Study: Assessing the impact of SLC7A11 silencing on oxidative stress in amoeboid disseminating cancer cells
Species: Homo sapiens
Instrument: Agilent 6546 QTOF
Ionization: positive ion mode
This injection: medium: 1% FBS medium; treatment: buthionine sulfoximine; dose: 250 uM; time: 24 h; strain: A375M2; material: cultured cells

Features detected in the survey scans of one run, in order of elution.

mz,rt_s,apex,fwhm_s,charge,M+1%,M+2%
239.032,461,3.3e4,9,1,11,-
771.268,461,3.2e4,5,1,43,-
185.091,461,2.3e4,6,-,-,-
237.120,461,2.1e4,5,-,-,-
144.065,461,2.1e4,6,-,-,-
159.064,461,2.0e4,5,-,-,-
414.996,461,2.0e4,7,-,-,-
527.163,461,1.9e4,8,1,27,-
182.108,461,1.8e4,7,-,-,-
146.080,461,1.7e4,6,-,-,-
483.137,461,1.7e4,5,1,25,-
423.134,461,1.6e4,6,1,41,-
137.070,461,1.4e4,6,-,-,-
101.070,461,1.4e4,12,-,-,-
689.138,461,1.4e4,5,-,-,-
285.038,461,1.3e4,8,-,-,-
315.094,461,1.2e4,5,-,-,-
399.019,461,1.1e4,5,-,-,-
374.913,461,1.0e4,26,-,-,-
281.109,461,1.0e4,8,-,-,-
262.164,461,1.0e4,5,-,-,-
197.089,461,9.8e3,6,-,-,-
321.102,461,9.8e3,4,-,-,-
180.062,461,9.7e3,5,-,-,-
799.263,461,9.4e3,5,1,38,-
865.099,461,9.0e3,4,-,-,-
173.091,461,8.9e3,8,-,-,-
111.091,461,8.6e3,8,-,-,-
182.078,461,8.5e3,6,-,-,-
141.101,461,7.7e3,6,-,-,-
985.177,461,7.7e3,4,-,-,-
100.039,461,7.0e3,7,-,-,-
474.994,461,6.9e3,8,-,-,-
354.126,461,6.4e3,4,-,-,-
146.044,461,6.4e3,4,-,-,-
467.159,461,6.3e3,5,-,-,-
901.057,461,6.1e3,7,-,-,-
283.125,461,6.1e3,13,-,-,-
141.065,461,5.9e3,11,-,-,-
555.159,462,3.5e4,5,1,27,-
